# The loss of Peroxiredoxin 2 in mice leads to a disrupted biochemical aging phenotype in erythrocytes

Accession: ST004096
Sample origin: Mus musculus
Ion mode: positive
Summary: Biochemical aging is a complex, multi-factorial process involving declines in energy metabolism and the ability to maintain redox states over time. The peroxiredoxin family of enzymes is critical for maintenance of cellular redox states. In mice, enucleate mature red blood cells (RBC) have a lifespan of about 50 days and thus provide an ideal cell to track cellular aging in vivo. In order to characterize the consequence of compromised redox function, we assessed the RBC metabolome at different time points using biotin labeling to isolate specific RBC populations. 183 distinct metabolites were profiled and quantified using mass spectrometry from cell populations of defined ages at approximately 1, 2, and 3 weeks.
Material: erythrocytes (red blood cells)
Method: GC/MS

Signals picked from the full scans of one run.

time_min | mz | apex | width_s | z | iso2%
4.35 | 129.6 | 1.7e5 | 2 | - | -
4.35 | 170.0 | 1.1e5 | 5 | - | -
4.35 | 151.0 | 1.1e5 | 2 | - | -
4.36 | 130.6 | 3.2e5 | 2 | - | -
4.36 | 132.1 | 2.6e5 | 1 | - | -
4.36 | 65.2 | 2.1e5 | 2 | - | -
4.36 | 128.9 | 2.1e5 | 2 | - | -
4.36 | 203.2 | 1.6e5 | 1 | - | -
4.36 | 51.2 | 1.4e5 | 1 | - | -
4.36 | 186.4 | 8.2e4 | 2 | - | -
4.37 | 57.1 | 3.4e5 | 1 | - | -
4.37 | 88.9 | 2.9e5 | 1 | 1 | 8
4.37 | 70.1 | 2.6e5 | 2 | - | -
4.37 | 103.1 | 2.5e5 | 1 | - | -
4.37 | 60.1 | 2.0e5 | 1 | - | -
4.37 | 56.1 | 1.8e5 | 2 | - | -
4.37 | 53.0 | 1.7e5 | 1 | - | -
4.37 | 105.1 | 1.2e5 | 1 | - | -
4.37 | 113.2 | 1.2e5 | 1 | - | -
4.37 | 86.2 | 1.1e5 | 2 | - | -
4.37 | 85.0 | 1.1e5 | 2 | - | -
4.37 | 54.2 | 7.5e4 | 2 | - | -
4.37 | 144.2 | 1.4e5 | 2 | - | -
4.37 | 143.2 | 8.5e4 | 2 | - | -
4.41 | 119.7 | 1.3e5 | 3 | - | -
4.41 | 169.4 | 7.0e4 | 3 | - | -
4.42 | 170.3 | 7.2e4 | 2 | - | -
4.43 | 103.0 | 1.3e5 | 1 | - | -
4.43 | 209.1 | 1.1e5 | 2 | - | -
4.45 | 170.0 | 8.6e4 | 3 | - | -
4.46 | 146.3 | 2.1e5 | 3 | - | -
4.46 | 176.1 | 1.6e5 | 1 | - | -
4.46 | 86.0 | 1.5e5 | 3 | - | -
4.46 | 132.2 | 1.1e5 | 1 | - | -
4.46 | 143.7 | 8.5e4 | 1 | - | -
4.46 | 116.2 | 7.3e4 | 2 | - | -
4.46 | 135.2 | 6.9e4 | 1 | - | -
4.47 | 131.1 | 2.9e5 | 1 | - | -
4.47 | 145.8 | 2.3e5 | 2 | - | -
4.47 | 151.1 | 2.1e5 | 1 | - | -
4.47 | 70.1 | 1.8e5 | 1 | - | -
4.47 | 177.1 | 1.8e5 | 1 | - | -
4.47 | 180.1 | 1.7e5 | 1 | 1 | -
4.47 | 287.2 | 1.7e5 | 1 | - | -
4.47 | 107.0 | 1.5e5 | 1 | 1 | 20
4.47 | 218.3 | 1.0e5 | 1 | 1 | -
4.47 | 152.1 | 1.0e5 | 1 | - | -
4.47 | 130.5 | 1.0e5 | 1 | - | -
4.47 | 87.1 | 9.9e4 | 1 | - | -
4.47 | 286.2 | 8.3e4 | 1 | - | -
4.47 | 58.1 | 3.3e5 | 1 | - | -
4.47 | 71.1 | 2.9e5 | 1 | - | -
4.47 | 69.0 | 2.8e5 | 3 | - | -
4.47 | 76.1 | 2.8e5 | 2 | - | -
4.47 | 144.2 | 2.0e5 | 1 | - | -
4.47 | 133.1 | 1.8e5 | 2 | 1 | -
4.47 | 57.1 | 1.6e5 | 1 | - | -
4.47 | 288.2 | 1.2e5 | 1 | 1 | -
4.47 | 55.1 | 1.1e5 | 2 | - | -
4.47 | 115.0 | 1.1e5 | 2 | - | -
4.47 | 84.0 | 1.0e5 | 2 | - | -
4.47 | 101.0 | 1.0e5 | 1 | - | -
4.47 | 117.2 | 9.8e4 | 1 | - | -
4.47 | 178.0 | 9.7e4 | 1 | - | -
4.47 | 226.1 | 9.4e4 | 1 | - | -
4.47 | 63.1 | 9.4e4 | 1 | - | -
4.47 | 319.0 | 8.4e4 | 1 | - | -
4.47 | 221.3 | 7.9e4 | 3 | - | -
4.47 | 81.1 | 7.8e4 | 1 | - | -
4.47 | 61.1 | 7.4e4 | 2 | - | -
4.47 | 107.3 | 7.0e4 | 1 | - | -
4.47 | 225.1 | 3.0e5 | 2 | - | -
4.47 | 191.1 | 2.8e5 | 2 | - | -
4.47 | 318.2 | 2.3e5 | 1 | - | -
4.47 | 96.1 | 1.0e5 | 2 | - | -
4.47 | 145.3 | 9.6e4 | 2 | - | -
4.47 | 209.1 | 9.0e4 | 4 | - | -
4.47 | 205.6 | 7.8e4 | 1 | - | -
4.48 | 66.1 | 8.5e4 | 3 | - | -
4.48 | 86.3 | 1.2e5 | 3 | - | -
4.48 | 140.0 | 7.6e4 | 1 | - | -
4.51 | 267.1 | 7.3e4 | 2 | - | -
4.52 | 71.7 | 8.5e4 | 2 | - | -
4.52 | 170.1 | 7.9e4 | 2 | - | -
4.58 | 68.2 | 6.8e4 | 2 | - | -
4.58 | 56.0 | 8.7e4 | 3 | - | -
4.58 | 129.0 | 6.9e4 | 1 | - | -
4.59 | 125.9 | 8.4e4 | 2 | - | -
4.60 | 190.7 | 7.2e4 | 3 | - | -
4.60 | 130.2 | 7.2e4 | 2 | - | -
4.61 | 145.6 | 2.6e5 | 1 | - | -
4.61 | 209.1 | 7.6e4 | 6 | - | -
4.61 | 87.1 | 7.4e4 | 1 | - | -
4.61 | 189.2 | 2.2e5 | 2 | 1 | -
4.61 | 133.1 | 2.0e5 | 1 | 1 | -
4.61 | 59.1 | 1.8e5 | 1 | - | -
4.61 | 71.0 | 1.5e5 | 1 | - | -
4.61 | 117.0 | 1.2e5 | 1 | - | -
4.61 | 86.1 | 1.2e5 | 2 | - | -
4.61 | 96.0 | 8.0e4 | 3 | - | -
4.61 | 85.1 | 7.7e4 | 1 | - | -
4.61 | 67.2 | 7.2e4 | 1 | - | -
4.62 | 131.1 | 1.9e5 | 2 | - | -
4.62 | 58.1 | 1.6e5 | 2 | - | -
4.62 | 216.2 | 1.3e5 | 2 | - | -
4.62 | 52.1 | 1.2e5 | 1 | - | -
4.62 | 70.1 | 9.4e4 | 1 | - | -
4.62 | 132.1 | 8.4e4 | 1 | - | -
4.62 | 103.2 | 8.2e4 | 1 | - | -
4.62 | 55.1 | 8.1e4 | 1 | - | -
4.62 | 51.0 | 7.0e4 | 2 | - | -
4.62 | 57.1 | 8.1e4 | 3 | - | -
4.64 | 193.1 | 8.7e4 | 7 | - | -
4.65 | 70.1 | 1.4e5 | 2 | - | -
4.65 | 278.2 | 8.4e4 | 2 | - | -
4.65 | 167.1 | 7.7e4 | 2 | - | -
4.65 | 163.1 | 2.2e5 | 1 | - | -
4.65 | 190.1 | 1.7e5 | 1 | - | -
4.66 | 69.2 | 1.2e5 | 3 | - | -
4.66 | 100.1 | 9.9e4 | 4 | - | -
4.67 | 66.2 | 7.1e4 | 1 | - | -
4.68 | 193.3 | 6.9e4 | 2 | - | -
4.70 | 142.4 | 3.3e5 | 1 | - | -
4.70 | 203.3 | 2.7e5 | 1 | 1 | -
4.70 | 187.7 | 2.1e5 | 2 | - | -
4.70 | 116.1 | 1.9e5 | 1 | - | -
4.70 | 101.2 | 1.7e5 | 2 | - | -
4.70 | 103.0 | 1.0e5 | 1 | - | -
4.70 | 88.2 | 7.8e4 | 1 | - | -
4.70 | 61.1 | 7.1e4 | 1 | - | -
4.70 | 102.8 | 8.5e4 | 1 | - | -
4.70 | 141.6 | 6.9e4 | 1 | - | -
4.73 | 206.4 | 1.2e5 | 1 | - | -
4.74 | 254.1 | 3.4e5 | 1 | - | -
4.74 | 125.1 | 2.5e5 | 2 | - | -
4.74 | 209.2 | 9.9e4 | 5 | - | -
4.74 | 210.3 | 8.8e4 | 1 | - | -
4.74 | 154.1 | 8.7e4 | 1 | - | -
4.74 | 160.1 | 7.7e4 | 2 | - | -
4.74 | 96.0 | 3.1e5 | 2 | - | -
4.74 | 194.2 | 3.0e5 | 2 | - | -
4.74 | 180.1 | 1.6e5 | 1 | - | -
4.74 | 268.3 | 1.6e5 | 2 | - | -
4.74 | 142.3 | 1.4e5 | 2 | - | -
4.74 | 193.2 | 1.3e5 | 2 | - | -
4.74 | 185.7 | 8.6e4 | 2 | - | -
4.74 | 267.1 | 8.4e4 | 4 | - | -
4.74 | 189.2 | 7.7e4 | 2 | - | -
4.75 | 241.2 | 3.4e5 | 1 | 1 | 11
4.75 | 64.1 | 3.3e5 | 1 | - | -
4.75 | 185.2 | 2.8e5 | 1 | - | -
4.75 | 112.1 | 2.7e5 | 1 | - | -
4.75 | 91.0 | 2.6e5 | 1 | - | -
4.75 | 111.1 | 2.5e5 | 1 | - | -
4.75 | 52.0 | 2.5e5 | 1 | - | -
4.75 | 101.1 | 2.4e5 | 2 | - | -
4.75 | 106.0 | 2.3e5 | 1 | - | -
4.75 | 108.1 | 2.3e5 | 1 | - | -
4.75 | 134.1 | 2.3e5 | 1 | - | -
4.75 | 210.2 | 2.3e5 | 1 | 1 | -
4.75 | 80.1 | 2.2e5 | 1 | - | -
4.75 | 89.1 | 2.2e5 | 2 | - | -
4.75 | 66.0 | 2.0e5 | 2 | - | -
4.75 | 67.0 | 2.0e5 | 1 | - | -
4.75 | 165.1 | 1.9e5 | 1 | - | -
4.75 | 65.1 | 1.8e5 | 1 | - | -
4.75 | 124.0 | 1.8e5 | 1 | - | -
4.75 | 105.1 | 1.7e5 | 1 | - | -
4.75 | 181.2 | 1.4e5 | 1 | - | -
4.75 | 124.8 | 1.4e5 | 2 | - | -
4.75 | 184.2 | 1.3e5 | 2 | - | -
4.75 | 193.9 | 1.3e5 | 2 | - | -
4.75 | 253.1 | 1.2e5 | 1 | - | -
4.75 | 251.2 | 1.2e5 | 2 | - | -
4.75 | 182.3 | 1.0e5 | 1 | - | -
4.75 | 183.2 | 1.0e5 | 1 | - | -
4.75 | 95.1 | 9.9e4 | 2 | - | -
4.75 | 94.2 | 9.9e4 | 2 | - | -
4.75 | 123.1 | 9.6e4 | 1 | - | -
4.75 | 141.6 | 8.8e4 | 2 | - | -
4.75 | 186.2 | 8.1e4 | 1 | - | -
4.75 | 109.0 | 2.1e5 | 1 | - | -
4.75 | 110.1 | 1.9e5 | 2 | - | -
4.75 | 102.2 | 1.8e5 | 2 | - | -
4.75 | 92.1 | 1.2e5 | 2 | - | -
4.75 | 167.3 | 9.2e4 | 1 | - | -
4.75 | 179.2 | 8.8e4 | 1 | - | -
4.75 | 93.2 | 8.0e4 | 3 | - | -
4.76 | 146.5 | 2.9e5 | 3 | - | -
4.76 | 103.0 | 2.5e5 | 2 | - | -
4.76 | 146.1 | 1.9e5 | 1 | - | -
4.76 | 191.2 | 1.8e5 | 1 | - | -
4.76 | 218.2 | 1.4e5 | 1 | - | -
4.77 | 133.1 | 1.7e5 | 3 | - | -
4.77 | 162.5 | 9.8e4 | 1 | - | -
4.77 | 163.1 | 2.0e5 | 1 | 1 | -
4.77 | 167.1 | 8.0e4 | 1 | - | -
4.78 | 96.0 | 1.1e5 | 2 | - | -
4.78 | 68.1 | 2.0e5 | 1 | - | -
4.79 | 99.1 | 7.5e4 | 1 | - | -
4.79 | 67.3 | 7.3e4 | 1 | - | -
4.79 | 280.8 | 8.5e4 | 1 | - | -
4.80 | 266.5 | 7.4e4 | 2 | - | -
4.84 | 187.9 | 1.3e5 | 3 | - | -
4.84 | 86.1 | 2.8e5 | 1 | - | -
4.84 | 193.2 | 9.3e4 | 3 | 1 | -
4.84 | 85.1 | 7.4e4 | 2 | - | -
4.86 | 56.1 | 2.1e5 | 2 | - | -
4.86 | 74.2 | 3.4e5 | 1 | - | -
4.86 | 59.1 | 3.3e5 | 1 | - | -
4.86 | 54.2 | 3.1e5 | 1 | - | -
4.86 | 91.1 | 2.8e5 | 1 | 1 | -
4.86 | 89.0 | 2.5e5 | 1 | - | -
4.86 | 76.0 | 2.1e5 | 1 | - | -
4.86 | 57.1 | 1.9e5 | 1 | - | -
4.86 | 66.2 | 1.7e5 | 1 | - | -
4.86 | 79.0 | 1.4e5 | 1 | - | -
4.86 | 53.1 | 1.1e5 | 1 | - | -
4.86 | 80.3 | 9.0e4 | 1 | - | -
4.86 | 60.1 | 8.4e4 | 1 | - | -
4.86 | 90.1 | 8.2e4 | 2 | - | -
4.86 | 107.1 | 7.8e4 | 1 | - | -
4.86 | 97.1 | 7.6e4 | 1 | - | -
4.86 | 65.4 | 7.4e4 | 1 | - | -
4.87 | 80.9 | 2.9e5 | 2 | - | -
4.87 | 70.1 | 2.8e5 | 1 | - | -
4.87 | 61.1 | 2.6e5 | 1 | 1 | 15
4.87 | 71.0 | 1.0e5 | 1 | - | -
4.87 | 78.1 | 9.5e4 | 3 | - | -
4.89 | 72.1 | 3.2e5 | 3 | - | -
4.89 | 74.1 | 3.1e5 | 1 | - | -
4.89 | 142.2 | 2.4e5 | 2 | - | -
4.89 | 203.2 | 1.8e5 | 1 | - | -
4.89 | 101.1 | 1.8e5 | 1 | - | -
4.89 | 87.2 | 1.2e5 | 2 | - | -
4.89 | 71.2 | 1.1e5 | 1 | - | -
4.89 | 61.1 | 8.3e4 | 1 | - | -
4.89 | 56.1 | 3.0e5 | 1 | - | -
4.89 | 141.4 | 1.8e5 | 1 | - | -
4.89 | 116.0 | 8.0e4 | 1 | - | -
4.89 | 84.1 | 7.4e4 | 2 | - | -
4.89 | 99.8 | 6.8e4 | 1 | - | -
4.90 | 167.3 | 1.4e5 | 1 | 1 | -
4.90 | 166.9 | 1.1e5 | 2 | - | -
4.90 | 355.2 | 8.9e4 | 2 | - | -
4.90 | 202.5 | 7.6e4 | 1 | - | -
4.90 | 96.0 | 7.6e4 | 2 | - | -
4.90 | 208.2 | 1.8e5 | 3 | - | -
4.91 | 194.2 | 8.4e4 | 2 | - | -
4.92 | 205.6 | 8.4e4 | 1 | - | -
4.92 | 131.1 | 1.3e5 | 2 | - | -
4.92 | 133.1 | 1.0e5 | 2 | - | -
4.92 | 204.1 | 2.8e5 | 1 | - | -
4.92 | 176.3 | 2.4e5 | 2 | - | -
4.92 | 59.1 | 2.2e5 | 1 | 1 | -
4.92 | 66.1 | 2.1e5 | 1 | - | -
4.92 | 58.2 | 1.8e5 | 1 | - | -
4.92 | 146.1 | 1.7e5 | 3 | - | -
4.92 | 205.1 | 8.8e4 | 2 | - | -
4.92 | 81.1 | 7.9e4 | 2 | - | -
4.93 | 175.9 | 8.5e4 | 2 | - | -
4.93 | 145.3 | 7.9e4 | 2 | - | -
4.94 | 100.1 | 1.3e5 | 2 | - | -
4.94 | 193.3 | 7.4e4 | 3 | - | -
4.95 | 206.6 | 1.5e5 | 3 | - | -
4.96 | 170.1 | 7.4e4 | 4 | 1 | -
4.96 | 188.4 | 1.2e5 | 2 | - | -
4.97 | 96.1 | 9.1e4 | 2 | - | -
4.99 | 146.6 | 2.3e5 | 2 | - | -
5.01 | 206.4 | 1.2e5 | 2 | - | -
5.02 | 174.2 | 2.3e5 | 1 | - | -
5.02 | 74.1 | 2.3e5 | 3 | - | -
5.02 | 144.2 | 1.6e5 | 1 | - | -
5.02 | 173.7 | 1.0e5 | 2 | - | -
5.02 | 117.0 | 9.7e4 | 2 | - | -
5.02 | 129.4 | 7.9e4 | 2 | - | -
5.02 | 187.6 | 1.5e5 | 2 | - | -
5.02 | 86.1 | 1.4e5 | 3 | - | -
5.02 | 131.1 | 1.3e5 | 2 | - | -
5.02 | 115.3 | 6.9e4 | 1 | - | -
5.03 | 209.1 | 1.2e5 | 2 | - | -
5.04 | 356.1 | 1.8e5 | 1 | - | -
5.04 | 191.2 | 1.0e5 | 2 | - | -
5.04 | 96.0 | 1.2e5 | 1 | - | -
5.04 | 357.1 | 9.1e4 | 2 | - | -
5.04 | 89.0 | 1.5e5 | 1 | 1 | -
5.06 | 281.0 | 1.1e5 | 1 | - | -
5.07 | 96.1 | 9.7e4 | 1 | - | -
5.07 | 56.0 | 1.0e5 | 1 | - | -
5.07 | 170.1 | 8.8e4 | 2 | - | -
5.08 | 76.3 | 8.6e4 | 3 | - | -
5.09 | 186.2 | 2.9e5 | 1 | 1 | -
5.09 | 100.1 | 2.8e5 | 1 | - | -
5.09 | 157.2 | 9.3e4 | 2 | - | -
5.09 | 117.3 | 8.2e4 | 1 | - | -
5.09 | 59.1 | 2.1e5 | 1 | - | -
5.09 | 71.3 | 1.2e5 | 2 | - | -
5.09 | 133.1 | 9.9e4 | 4 | - | -
5.09 | 120.0 | 9.0e4 | 7 | - | -
5.09 | 56.3 | 6.9e4 | 2 | - | -
5.10 | 58.2 | 2.1e5 | 1 | - | -
5.10 | 85.2 | 8.5e4 | 1 | - | -
5.10 | 70.1 | 8.2e4 | 3 | - | -
5.11 | 145.9 | 1.6e5 | 4 | - | -
5.11 | 188.2 | 1.4e5 | 2 | - | -
5.11 | 148.9 | 8.2e4 | 2 | - | -
5.11 | 76.0 | 1.2e5 | 6 | - | -
5.13 | 192.2 | 1.7e5 | 4 | - | -
5.13 | 355.2 | 1.2e5 | 1 | - | -
5.13 | 356.2 | 8.0e4 | 2 | 1 | -
5.13 | 267.2 | 2.0e5 | 1 | - | -
5.13 | 193.1 | 1.0e5 | 2 | - | -
5.13 | 190.3 | 9.4e4 | 2 | - | -
5.13 | 204.4 | 7.7e4 | 2 | - | -
5.14 | 206.4 | 8.8e4 | 2 | - | -
5.14 | 190.8 | 2.1e5 | 2 | - | -
5.17 | 146.4 | 1.5e5 | 4 | - | -
5.17 | 132.8 | 7.2e4 | 1 | - | -
5.17 | 70.1 | 1.0e5 | 1 | - | -
5.17 | 221.3 | 7.1e4 | 1 | - | -
5.17 | 57.1 | 6.8e4 | 1 | - | -
5.18 | 195.2 | 1.2e5 | 1 | - | -
5.18 | 56.1 | 1.0e5 | 2 | - | -
5.19 | 71.4 | 7.4e4 | 2 | - | -
5.22 | 131.1 | 8.3e4 | 2 | - | -
5.22 | 192.1 | 2.4e5 | 2 | - | -
5.22 | 242.1 | 1.6e5 | 1 | 1 | 7
5.22 | 208.1 | 1.5e5 | 5 | - | -
5.22 | 193.2 | 1.1e5 | 2 | - | -
5.22 | 120.0 | 8.3e4 | 5 | - | -
5.23 | 100.1 | 1.2e5 | 2 | - | -
5.23 | 58.2 | 8.4e4 | 2 | - | -
5.24 | 267.0 | 7.0e4 | 3 | - | -
5.25 | 133.0 | 1.3e5 | 1 | - | -
5.25 | 190.6 | 9.6e4 | 2 | - | -
5.25 | 117.1 | 1.2e5 | 1 | - | -
5.25 | 59.1 | 9.8e4 | 1 | - | -
5.26 | 206.5 | 1.1e5 | 1 | - | -
5.27 | 205.9 | 6.9e4 | 6 | - | -
5.27 | 71.4 | 6.9e4 | 1 | - | -
5.28 | 96.1 | 7.9e4 | 1 | - | -
5.28 | 178.3 | 8.2e4 | 2 | - | -
5.28 | 221.2 | 7.4e4 | 2 | - | -
5.29 | 179.2 | 1.0e5 | 1 | - | -
5.29 | 131.1 | 8.2e4 | 3 | - | -
5.29 | 189.2 | 7.0e4 | 2 | - | -
5.29 | 56.1 | 1.0e5 | 4 | - | -
5.30 | 196.2 | 1.7e5 | 1 | - | -
5.30 | 70.1 | 1.3e5 | 2 | - | -
5.30 | 181.0 | 1.0e5 | 1 | - | -
5.30 | 282.0 | 6.8e4 | 2 | - | -
5.31 | 85.1 | 7.0e4 | 1 | - | -
5.31 | 100.1 | 9.4e4 | 2 | - | -
5.32 | 191.1 | 9.4e4 | 3 | - | -
5.32 | 63.1 | 9.7e4 | 1 | - | -
5.32 | 221.3 | 8.5e4 | 1 | - | -
5.32 | 65.1 | 3.3e5 | 1 | - | -
5.32 | 105.1 | 2.9e5 | 1 | - | -
5.32 | 72.1 | 2.7e5 | 2 | - | -
5.32 | 78.1 | 2.4e5 | 2 | - | -
5.32 | 133.1 | 1.8e5 | 1 | - | -
5.32 | 89.2 | 1.6e5 | 1 | - | -
5.32 | 79.1 | 1.4e5 | 1 | - | -
5.32 | 51.0 | 1.4e5 | 1 | - | -
5.32 | 104.1 | 1.2e5 | 1 | - | -
5.32 | 76.1 | 1.2e5 | 2 | - | -
5.32 | 216.3 | 1.1e5 | 1 | - | -
5.32 | 55.2 | 1.0e5 | 2 | - | -
5.32 | 57.2 | 1.0e5 | 1 | - | -
5.32 | 115.1 | 1.0e5 | 2 | - | -
5.32 | 106.2 | 7.7e4 | 1 | - | -
5.32 | 103.1 | 7.7e4 | 2 | - | -
5.32 | 119.2 | 7.3e4 | 3 | - | -
5.32 | 68.0 | 6.8e4 | 3 | - | -
5.33 | 70.2 | 1.1e5 | 1 | - | -
5.33 | 66.1 | 1.0e5 | 1 | - | -
5.33 | 117.0 | 9.8e4 | 1 | - | -
5.33 | 220.8 | 8.3e4 | 2 | - | -
5.33 | 88.6 | 7.2e4 | 1 | - | -
5.33 | 120.1 | 1.1e5 | 3 | - | -
5.36 | 206.6 | 1.9e5 | 2 | - | -
5.36 | 130.1 | 1.3e5 | 2 | - | -
5.37 | 170.2 | 8.7e4 | 1 | - | -
5.37 | 202.3 | 8.3e4 | 2 | - | -
5.37 | 145.9 | 7.3e4 | 2 | - | -
5.38 | 188.2 | 2.9e5 | 2 | 1 | 12
5.38 | 146.4 | 9.0e4 | 2 | - | -
5.38 | 56.1 | 7.4e4 | 2 | - | -
5.38 | 191.0 | 7.3e4 | 2 | - | -
5.38 | 144.3 | 1.9e5 | 1 | - | -
5.39 | 211.1 | 9.5e4 | 2 | - | -
5.39 | 163.0 | 7.7e4 | 2 | - | -
5.40 | 267.1 | 7.0e4 | 2 | - | -
5.42 | 245.2 | 1.1e5 | 1 | - | -
5.42 | 270.1 | 8.1e4 | 1 | - | -
5.42 | 154.4 | 6.8e4 | 2 | - | -
5.42 | 232.1 | 3.3e5 | 1 | 1 | 10
5.42 | 133.1 | 2.9e5 | 1 | - | -
5.42 | 168.2 | 2.6e5 | 1 | 1 | -
5.42 | 150.7 | 2.5e5 | 2 | - | -
